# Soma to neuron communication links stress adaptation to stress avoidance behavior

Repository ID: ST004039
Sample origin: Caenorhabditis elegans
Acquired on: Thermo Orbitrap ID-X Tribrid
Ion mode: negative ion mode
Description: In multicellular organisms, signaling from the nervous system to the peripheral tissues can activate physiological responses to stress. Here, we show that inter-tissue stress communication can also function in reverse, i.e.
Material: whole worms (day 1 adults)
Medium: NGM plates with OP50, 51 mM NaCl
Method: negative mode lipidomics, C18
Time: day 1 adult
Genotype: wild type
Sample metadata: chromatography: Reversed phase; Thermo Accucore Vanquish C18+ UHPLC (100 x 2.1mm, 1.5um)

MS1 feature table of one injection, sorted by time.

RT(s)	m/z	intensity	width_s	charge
919	806.590	7.0e4	6	-
921	1491.181	7.1e4	9	1
921	270.252	5.5e4	8	-
922	908.637	2.8e5	8	1
922	859.650	2.1e5	6	1
922	690.495	1.0e5	8	-
922	854.627	7.6e4	9	-
922	823.610	6.2e4	11	-
922	483.332	5.2e4	9	-
924	887.681	3.0e5	6	1
924	810.601	1.2e5	8	-
924	501.270	9.4e4	148	-
924	521.260	5.3e4	62	-
924	727.606	5.2e4	8	-
925	817.643	2.4e5	8	1
925	928.625	1.3e5	9	1
925	332.143	5.3e4	43	-
925	393.213	5.2e4	27	-
925	357.264	5.1e4	59	-
927	738.543	2.7e5	6	1
927	776.580	1.1e5	6	-
927	353.269	8.8e4	33	-
927	471.260	8.1e4	84	-
927	515.249	7.5e4	172	-
927	773.589	6.8e4	9	-
927	575.343	6.0e4	82	-
927	455.337	5.9e4	23	-
927	485.312	5.4e4	73	-
927	543.317	5.4e4	17	-
927	459.296	5.2e4	29	-
928	768.554	5.8e5	9	1
928	1484.106	1.6e5	8	1
928	789.540	1.2e5	6	-
928	441.285	8.0e4	52	-
928	547.312	6.6e4	14	-
928	591.338	6.6e4	93	-
930	773.617	5.2e5	8	1
930	612.557	3.4e5	8	1
930	726.502	2.9e5	8	1
930	726.577	2.2e5	6	-
930	666.494	1.3e5	6	-
930	1477.080	7.2e4	6	-
930	561.328	6.4e4	14	-
930	1472.105	5.9e4	6	-
932	830.590	2.5e5	8	1
932	719.314	7.9e4	30	-
932	491.286	7.6e4	236	-
932	387.275	5.4e4	17	-
932	873.668	5.2e4	8	-
933	771.635	2.8e5	8	-
933	684.614	1.6e5	6	-
933	333.192	8.5e4	24	-
933	944.664	7.9e4	6	-
933	434.211	5.2e4	64	-
933	397.296	5.2e4	47	-
935	755.578	3.2e5	14	1
935	798.601	1.5e5	8	1
935	770.531	1.5e5	8	-
935	673.556	1.2e5	8	-
935	365.267	8.0e4	12	-
935	844.643	7.1e4	6	-
936	898.653	1.6e5	14	1
936	830.635	1.3e5	8	-
936	896.637	1.2e5	6	1
936	463.218	8.7e4	106	-
936	256.200	8.4e4	102	-
936	864.573	8.0e4	14	-
936	842.625	6.7e4	8	-
938	729.588	5.6e5	8	1
938	772.586	3.4e5	8	1
938	818.627	2.2e5	8	1
938	462.242	5.4e4	46	-
939	675.520	2.6e5	8	1
939	876.572	9.1e4	6	-
939	827.589	7.6e4	6	-
939	816.611	7.5e4	6	-
939	928.625	6.0e4	8	-
939	465.234	5.2e4	23	-
941	856.643	2.5e5	8	1
941	954.640	1.3e5	11	1
942	716.510	2.9e5	8	1
942	313.078	2.2e5	6	-
942	910.653	1.9e5	8	-
942	689.491	1.6e5	6	1
944	800.579	1.8e5	8	1
944	742.575	1.4e5	6	-
944	699.521	1.3e5	9	-
944	696.521	8.5e4	6	-
944	852.572	7.4e4	6	-
945	624.557	4.1e5	9	1
945	802.595	3.3e5	8	1
945	967.695	3.2e5	8	1
947	819.659	3.2e5	9	1
948	630.523	3.5e5	8	1
948	776.559	2.5e5	8	1
948	1324.113	1.9e5	6	-
948	708.538	9.6e4	8	-
948	311.150	9.5e4	284	-
948	341.269	8.9e4	20	-
948	830.591	8.5e4	8	-
948	429.176	6.6e4	74	-
948	309.280	6.4e4	32	-
948	455.265	5.8e4	46	-
948	411.202	5.6e4	64	-
950	1490.116	5.2e5	6	1
950	826.557	4.4e5	8	1
950	1444.110	2.7e5	6	1
950	754.529	2.0e5	8	1
950	688.528	1.9e5	8	-
950	1340.108	1.9e5	8	1
950	778.575	1.4e5	8	1
950	433.244	1.2e5	79	-
950	451.218	6.7e4	44	-
950	409.405	6.6e4	17	-
950	280.236	6.5e4	141	-
950	474.286	6.1e4	65	-
950	427.343	5.9e4	49	-
950	341.124	5.9e4	201	-
950	403.161	5.8e4	65	-
950	416.022	5.6e4	49	-
950	397.259	5.4e4	18	-
951	1460.103	3.3e5	5	-
951	744.599	1.6e5	9	-
951	796.546	1.5e5	8	1
951	702.516	1.3e5	8	-
951	457.280	9.5e4	18	-
951	1470.123	8.6e4	8	-
951	1482.124	7.8e4	11	1
951	487.218	6.7e4	195	-
951	519.244	6.7e4	172	-
951	431.265	5.7e4	46	-
951	371.134	5.2e4	62	-
953	1498.121	1.7e5	6	-
953	714.586	8.7e4	11	-
953	427.270	5.4e4	12	-
954	782.570	5.6e5	9	1
954	834.563	1.8e5	6	1
954	798.600	1.3e5	11	-
954	954.640	9.6e4	8	-
954	692.510	7.6e4	8	-
954	447.260	6.5e4	49	-
954	858.621	6.2e4	6	-
954	325.275	5.8e4	36	-
956	849.669	2.9e5	8	1
956	1487.190	1.6e5	8	1
956	856.606	9.3e4	6	-
956	397.223	6.4e4	38	-
956	499.254	5.8e4	11	-
956	360.174	5.6e4	14	-
957	651.520	4.6e5	12	1
957	817.643	2.2e5	9	1
957	689.566	1.9e5	11	1
957	772.630	1.4e5	6	-
957	662.549	1.2e5	8	1
957	893.673	1.0e5	8	-
957	702.589	5.4e4	6	-
959	913.661	5.7e5	9	1
959	681.603	5.4e5	8	1
959	802.596	1.4e5	6	-
959	807.615	1.1e5	9	-
959	411.311	6.0e4	15	-
959	949.639	5.4e4	8	-
959	311.113	5.2e4	11	-
960	361.150	1.1e5	73	-
960	303.108	9.4e4	23	-
960	415.270	6.4e4	71	-
960	325.129	6.3e4	39	-
960	911.656	5.7e4	6	-
962	794.569	4.8e5	6	1
962	625.577	1.0e5	6	-
962	389.290	7.4e4	172	-
963	893.695	4.1e5	8	1
963	772.576	3.0e5	8	-
963	620.562	2.5e5	8	-
963	683.558	1.6e5	8	-
963	473.274	8.6e4	46	-
963	435.260	6.3e4	39	-
965	757.621	2.7e5	8	1
965	725.593	2.1e5	6	-
965	680.510	8.6e4	11	-
965	521.260	7.2e4	41	-
965	485.239	5.8e4	39	-
965	395.192	5.5e4	32	-
965	507.244	5.4e4	88	-
965	429.285	5.4e4	17	-
966	830.627	5.5e5	9	1
966	906.665	4.6e5	8	1
966	703.564	2.2e5	6	-
966	898.622	2.1e5	8	-
966	790.627	1.3e5	6	-
966	575.344	8.1e4	71	-
966	509.260	5.9e4	15	-
968	922.653	4.3e5	8	1
968	944.612	2.7e5	8	1
968	930.688	2.4e5	5	-
968	834.621	2.0e5	9	1
968	272.122	5.9e4	71	-
969	943.670	1.7e5	11	1
969	814.595	1.6e5	9	1
969	585.328	1.3e5	6	-
